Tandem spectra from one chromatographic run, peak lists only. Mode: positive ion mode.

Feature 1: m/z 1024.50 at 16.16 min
# m/e;abundance
112.8964;585
558.4885;520
622.4244;577
636.4471;367
710.3502;489
784.3078;679
838.2550;563
900.2405;364
930.1462;891
974.1305;607
1003.5709;465
1004.0973;999
1004.4391;465
1005.4679;814
1006.0720;580
1008.0673;462
1009.1782;350
1009.5969;308
1010.0172;462
1010.0959;583
1012.0609;817
1012.1204;310
1014.1064;582
1015.0834;850
1016.5610;428
1017.6363;310
1019.5384;387
1022.1194;310

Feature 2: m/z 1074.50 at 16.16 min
# m/e;abundance
112.8955;300
472.5786;304
875.7477;331
930.1867;387
934.3552;342
935.6766;342
978.1071;437
980.1973;661
990.1356;527
994.1124;666
1014.0848;534
1025.0835;358
1045.1028;361
1056.6188;999
1058.1001;454
1060.0601;637
1061.5760;637
1062.5641;504
1062.6807;455
1063.6237;364
1064.5967;365
1067.5847;548
1068.5844;365
1070.5540;274
1071.0438;274
1071.3149;321
1072.3322;554
1072.7777;366

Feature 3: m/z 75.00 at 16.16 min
# m/e;abundance
51.0225;35
52.0250;25
53.0007;168
53.0378;42
56.0487;40
59.0494;999
60.0535;47
60.0787;124
61.0287;82
65.0381;56
67.0553;54
69.0435;293
70.0629;73
71.0627;59
72.0425;29
72.0790;33

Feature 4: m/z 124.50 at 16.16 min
# m/e;abundance
55.0527;77
58.0261;82
58.0644;640
59.0483;289
59.0712;306
65.0377;204
67.0532;107
72.0800;131
73.0636;329
74.0649;57
77.0396;67
78.0327;52
79.0530;90
81.0688;83
91.0520;65
93.0579;131
106.0649;73
107.0702;58
108.0777;111
109.0684;127
114.0915;95
115.0538;73
118.0859;999
119.0883;52
120.0826;53
121.0308;166
121.0841;140
122.0956;118

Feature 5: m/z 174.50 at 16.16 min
# m/e;abundance
57.0699;134
59.0492;263
73.0644;275
77.0378;188
105.0690;135
107.0484;280
107.0845;171
115.0527;137
117.0803;146
121.0998;165
129.0641;276
130.0649;146
131.0703;150
133.0623;187
135.0443;546
135.1012;394
148.1217;138
149.0233;999
149.1174;177
152.0564;153
156.0816;192
157.0885;150
158.1551;988
162.1279;143
163.0403;202
169.0840;142
169.1233;137
170.0970;231

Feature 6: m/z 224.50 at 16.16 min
# m/e;abundance
57.0705;102
69.0694;142
73.0650;93
77.0407;115
79.0541;101
91.0563;174
93.0709;259
107.0850;102
133.0979;134
141.0024;89
145.1013;122
149.0247;999
150.0246;104
155.0777;93
159.0653;204
161.1018;92
165.0561;314
177.0569;251
199.1676;92
204.1437;162
205.1587;481
207.1677;118
214.2550;145
217.1120;239
218.1223;132
219.1716;157
220.1879;197
222.1140;184

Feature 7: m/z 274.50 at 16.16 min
# m/e;abundance
57.0702;36
112.8965;29
121.0276;26
149.0237;999
150.0270;138
201.0500;23
205.0883;104
251.2016;23
256.3005;153
257.3071;30
270.2810;60
271.1870;23

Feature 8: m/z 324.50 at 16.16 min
# m/e;abundance
59.0505;211
98.9843;111
107.0484;128
112.8948;238
114.8922;100
173.1546;152
174.9924;105
191.1794;123
197.9302;96
199.1685;123
212.2375;97
268.2630;112
275.1708;112
301.1370;124
302.3064;333
303.3003;158
307.2486;262
308.2650;165
310.1841;103
312.3268;637
313.3273;235
314.3403;463
317.1210;246
317.2176;141
318.2960;182
319.2923;100
320.2968;999
321.2990;340

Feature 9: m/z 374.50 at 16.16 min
# m/e;abundance
112.8948;106
115.0521;125
129.0548;97
133.0675;146
135.1041;101
147.0644;115
149.0229;561
157.1019;149
193.1042;142
201.0475;175
203.0623;145
248.2014;186
257.0734;999
258.0744;261
266.9998;271
353.2108;170
354.2198;105
355.0691;396
355.2374;139
356.0719;127
358.2691;161
359.1573;446
360.1530;121
365.2805;248
366.2860;238
370.3739;113
371.1018;219
371.3161;145

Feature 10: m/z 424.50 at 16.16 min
# m/e;abundance
112.8972;402
114.8943;137
133.0961;155
149.0229;361
155.0719;163
171.1390;135
193.1216;163
207.0335;144
221.0871;134
257.0752;472
260.7694;156
341.0186;229
377.1725;619
378.1800;215
401.2745;235
408.2885;202
409.2004;231
409.2686;147
409.3376;287
410.2849;147
414.3545;198
415.1264;999
416.1260;253
417.1330;210
420.2491;170
420.3078;163
421.2459;311
422.2663;156

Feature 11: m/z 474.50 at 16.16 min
# m/e;abundance
112.8943;184
127.0756;854
147.0670;269
207.0383;158
221.0867;338
223.0799;175
260.7659;149
262.7639;158
281.0594;184
295.1089;240
338.6952;175
341.0186;999
342.0200;231
343.0230;221
369.1199;263
429.0903;617
430.0918;295
431.0960;377
432.0886;176
445.1246;939
446.1243;422
447.1164;285
448.1149;158
453.2026;138
458.3115;165
459.1738;234
461.3814;144
465.3194;172

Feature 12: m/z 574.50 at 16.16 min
# m/e;abundance
112.8956;444
199.1732;345
221.0850;348
260.7674;328
262.7598;297
281.0486;307
338.7097;298
343.0773;449
551.3833;427
552.2061;359
552.3381;332
553.2526;333
555.3784;934
556.3834;601
558.4294;361
560.3415;311
562.3380;336
563.2868;290
563.3443;532
564.3740;362
565.3199;290
565.3715;485
566.3161;387
566.4073;364
569.2545;560
571.3253;365
572.2723;339
572.4019;999

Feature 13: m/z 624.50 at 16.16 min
# m/e;abundance
112.8970;61
147.0680;61
221.0854;245
222.0905;59
267.0019;80
281.0526;140
336.6953;61
338.6918;80
355.0723;586
356.0697;206
357.0715;162
371.1073;71
400.9948;71
599.4064;60
600.4035;65
608.3139;61
610.1849;999
611.1827;543
611.3201;93
612.1816;541
613.1818;208
613.3304;69
614.1878;110
614.3378;94
616.3381;58
616.4304;189
617.4313;75
621.3530;86

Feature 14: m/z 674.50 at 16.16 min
# m/e;abundance
112.8966;125
199.1683;175
221.0862;240
262.7568;113
281.0475;129
295.0996;132
320.7112;125
334.7036;140
336.6979;215
341.0214;284
355.0735;318
356.0721;117
429.0938;999
430.0966;395
431.0842;159
643.4167;203
652.4547;148
657.3508;149
659.3920;113
660.2255;122
660.4506;931
661.4507;385
667.4415;113
669.3253;161
669.3830;150
670.3645;114
671.2737;170
672.4609;169

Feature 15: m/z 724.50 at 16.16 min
# m/e;abundance
112.8969;207
133.0878;174
199.1687;442
334.6934;236
336.6913;198
338.6932;198
370.6677;187
484.5588;273
486.5529;202
529.2012;335
558.5140;203
560.5073;177
566.5317;204
634.4146;190
701.3576;340
704.4873;867
705.4871;999
706.1215;199
706.3245;227
706.4219;186
707.3406;300
709.4094;288
711.3539;257
712.3891;514
716.3665;172
717.3281;275
720.3523;217
721.4368;217

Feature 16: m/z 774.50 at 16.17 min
# m/e;abundance
112.8934;112
260.7578;116
281.0492;177
429.0807;114
430.0812;122
503.1121;123
567.1576;139
616.4514;157
690.7634;110
692.3839;154
694.3684;133
729.3005;203
751.3610;115
758.2238;999
759.2336;698
760.2112;582
760.4838;231
761.2122;163
761.3408;231
762.1993;221
762.5146;186
763.2235;139
763.4075;208
764.3248;139
768.4887;175
769.4336;644
770.4400;480
771.4418;163

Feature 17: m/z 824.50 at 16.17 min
# m/e;abundance
112.8944;292
470.5752;380
472.5746;313
518.6163;243
524.5361;262
526.5377;416
571.6426;253
578.5890;218
600.4826;333
603.7055;280
628.6231;362
690.3923;300
716.4043;243
754.3350;373
770.3264;254
800.4319;299
802.4501;215
802.5990;385
813.4542;652
813.5163;302
814.4821;827
817.3741;497
817.4258;389
818.3988;259
819.3475;999
819.3995;544
820.6689;457
821.3704;327

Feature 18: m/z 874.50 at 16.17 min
# m/e;abundance
112.8992;209
264.7624;208
482.5565;281
484.5548;206
486.5767;225
488.5729;318
544.5151;278
558.4963;280
562.4834;465
600.4619;290
615.4693;336
618.4586;422
620.4510;422
654.5089;432
666.5075;461
670.4884;219
671.4212;307
674.4620;332
676.4220;220
677.4369;310
857.4902;800
862.4650;347
863.4052;999
864.2258;248
864.4443;447
865.5466;597
869.4518;299
871.5400;249

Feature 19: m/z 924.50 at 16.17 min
# m/e;abundance
112.8973;413
634.4130;649
692.3758;521
694.3742;908
696.3718;500
698.3775;340
706.3445;550
708.3528;575
710.3362;667
712.3377;507
750.3417;449
766.3031;571
770.2787;336
778.2496;456
816.2722;343
816.3604;911
820.3485;371
842.2303;527
882.2042;385
902.5569;728
906.3008;545
907.2490;985
907.4265;907
909.2606;597
909.4817;544
917.4025;467
922.0128;999
922.3154;656

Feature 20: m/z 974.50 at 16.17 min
# m/e;abundance
112.8951;420
470.5693;634
486.5700;422
562.4860;413
616.4655;341
694.3685;411
696.3774;385
698.3749;437
706.3423;414
708.3491;489
710.3464;635
712.3452;633
822.2212;394
832.2462;579
842.2416;453
858.2135;617
860.2042;403
862.1831;484
884.2524;324
904.1790;438
912.1926;528
916.1577;388
918.1683;551
920.1721;999
951.4250;565
962.0826;427
966.6048;342
972.5762;340

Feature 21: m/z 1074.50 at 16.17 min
# m/e;abundance
692.3530;381
704.3479;307
760.3163;399
852.3101;338
856.2067;339
898.1823;347
918.1769;351
919.1871;351
988.1065;546
990.1152;918
990.6867;689
992.1163;547
994.1197;824
996.1142;415
1006.1266;459
1032.5669;372
1054.1654;427
1054.2998;376
1055.2782;427
1055.7677;376
1056.6489;377
1062.0588;999
1062.5977;569
1065.7397;473
1066.5883;851
1069.3944;379
1071.3673;759
1072.6759;380

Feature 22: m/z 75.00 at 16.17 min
# m/e;abundance
51.0227;44
53.0017;67
53.0378;32
55.0531;55
57.0692;47
59.0488;999
60.0488;99
60.0798;78
61.0290;133
61.0530;31
65.0363;21
67.0533;86
68.0451;76
68.8280;22
69.0431;296
70.0632;169
72.0416;29
72.0788;67
73.0625;26
73.0816;22

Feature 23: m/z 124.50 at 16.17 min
# m/e;abundance
51.0240;83
55.0543;74
58.0647;488
59.0483;303
59.0725;195
65.0379;174
66.0438;79
69.0687;50
72.0811;169
73.0651;271
77.0383;87
79.0542;98
81.0698;72
91.0544;135
93.0547;125
106.0650;57
107.0708;89
108.0813;129
109.0106;75
109.0676;52
109.0957;55
111.0838;64
114.0903;162
118.0870;999
119.0888;109
121.0298;216
121.0731;51
122.0954;104

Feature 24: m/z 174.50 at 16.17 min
# m/e;abundance
73.0654;186
79.0549;171
89.0659;169
91.0563;231
93.0709;240
105.0707;287
107.0504;322
107.0852;160
117.0603;168
118.0766;263
121.0299;219
130.0687;199
132.0807;193
133.0664;316
135.0474;803
135.1045;195
149.0259;680
149.1136;205
155.0827;194
156.0762;201
157.0890;281
158.0984;165
158.1558;999
159.0953;219
159.1593;180
161.1081;204
170.0971;171
171.1519;203

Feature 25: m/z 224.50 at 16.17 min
# m/e;abundance
81.0698;130
91.0534;174
93.0704;259
117.0698;130
119.0860;131
129.0714;222
131.0918;140
141.0013;142
145.1020;125
149.0235;999
155.0720;136
158.0278;137
159.0659;410
165.0552;399
173.0847;164
177.0553;152
177.1291;138
205.1590;852
206.1645;236
207.1683;172
208.1647;125
210.1665;125
214.0923;168
214.2529;277
217.1147;317
220.1865;348
221.1744;158
222.1158;211

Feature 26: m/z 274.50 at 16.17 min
# m/e;abundance
57.0703;40
112.8951;25
121.0274;33
149.0226;999
150.0250;123
201.0439;31
205.0861;85
256.3008;142
257.2988;32
258.2798;31
270.2793;29
271.1869;22

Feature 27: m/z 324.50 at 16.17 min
# m/e;abundance
107.0480;214
112.8948;177
114.8928;128
133.0848;91
135.1160;98
153.1283;93
173.1499;104
191.1791;139
199.1700;109
212.2363;168
228.2334;139
265.1953;125
283.1878;103
297.2465;93
302.3021;198
307.2473;240
309.1802;163
310.2224;101
312.3232;520
313.3221;181
314.3396;503
315.3446;123
317.1149;400
318.2902;247
320.2940;999
321.1284;98
321.2941;346
322.3029;89

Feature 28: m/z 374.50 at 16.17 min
# m/e;abundance
115.0534;94
117.0727;71
129.0573;67
133.0657;97
135.1059;93
149.0236;420
150.0323;66
157.1013;118
193.1033;195
201.0486;130
203.0616;61
248.2029;148
251.0457;108
257.0738;999
258.0775;192
266.9990;172
353.2063;217
354.2166;84
355.0728;191
356.0693;77
359.1518;244
360.1645;85
362.3188;66
365.1609;77
365.2792;185
366.2847;66
371.1027;117
371.3108;82

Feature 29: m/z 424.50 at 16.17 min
# m/e;abundance
112.8966;344
114.8936;136
149.0253;240
185.1193;482
193.1106;132
210.1858;117
257.0750;306
262.7597;111
338.6995;108
341.0211;113
377.1694;645
378.1668;167
379.1830;147
383.3037;143
400.3489;151
401.2988;117
403.2379;201
405.2500;108
409.1914;114
409.2763;143
409.3546;158
411.2014;108
415.1205;999
415.2573;142
416.1276;235
417.1254;170
419.2132;139
421.3130;115

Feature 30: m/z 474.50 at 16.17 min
# m/e;abundance
112.8967;206
127.0764;881
147.0654;265
207.0346;175
221.0856;282
262.7585;184
338.6970;188
341.0193;999
342.0206;399
343.0183;173
369.1234;151
429.0866;669
430.0918;229
431.0828;229
445.1239;919
446.1223;371
447.1143;228
448.1350;137
453.2177;312
454.3636;144
457.2870;237
459.2824;164
462.1453;177
462.2546;133
464.1508;254
465.2111;157
465.2718;128
467.1417;134

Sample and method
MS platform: TripleTOF 5600+
Run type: blank
Method: SWATH positive mode
Title: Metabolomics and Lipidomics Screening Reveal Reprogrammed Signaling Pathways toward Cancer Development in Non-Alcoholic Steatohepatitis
